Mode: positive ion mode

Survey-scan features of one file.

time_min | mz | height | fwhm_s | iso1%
18.03 | 288.888 | 1.8e1 | 6 | -
18.03 | 296.858 | 1.3e1 | 3 | -
18.04 | 147.968 | 6.1e1 | 6 | -
18.04 | 276.892 | 3.0e1 | 7 | -
18.04 | 406.797 | 2.5e1 | 4 | -
18.04 | 183.991 | 1.8e1 | 7 | -
18.04 | 131.975 | 1.6e1 | 6 | -
18.04 | 165.982 | 1.3e1 | 7 | -
18.05 | 145.933 | 4.0e1 | 9 | -
18.05 | 172.956 | 1.4e1 | 4 | -
18.05 | 148.475 | 1.1e1 | 3 | -
18.06 | 363.788 | 6.6e1 | 4 | -
18.06 | 110.521 | 3.2e1 | 5 | -
18.06 | 512.820 | 3.0e1 | 12 | -
18.07 | 270.883 | 1.4e1 | 4 | -
18.08 | 480.718 | 3.3e1 | 12 | -
18.08 | 129.952 | 1.2e1 | 5 | -
18.09 | 117.935 | 2.7e1 | 5 | -
18.09 | 127.458 | 1.8e1 | 7 | -
18.10 | 115.963 | 3.9e1 | 5 | -
18.10 | 509.718 | 2.8e1 | 5 | -
18.10 | 126.959 | 1.4e1 | 4 | -
18.10 | 218.866 | 1.4e1 | 5 | -
18.11 | 318.795 | 3.5e1 | 5 | -
18.11 | 217.859 | 1.9e1 | 8 | -
18.13 | 149.953 | 2.3e1 | 4 | -
18.13 | 100.511 | 2.1e1 | 9 | -
18.13 | 127.453 | 1.3e1 | 6 | -
18.14 | 408.783 | 6.2e1 | 10 | -
18.14 | 263.867 | 4.5e1 | 13 | -
18.15 | 144.986 | 1.9e1 | 5 | -
18.15 | 184.986 | 1.5e1 | 6 | -
18.16 | 453.771 | 3.4e1 | 6 | -
18.16 | 217.864 | 2.2e1 | 5 | -
18.16 | 156.964 | 1.9e1 | 4 | -
18.16 | 420.783 | 1.3e1 | 6 | -
18.17 | 158.002 | 1.7e1 | 5 | -
18.20 | 259.891 | 3.8e1 | 7 | -
18.20 | 481.717 | 1.6e1 | 7 | -
18.21 | 144.983 | 1.2e1 | 4 | -
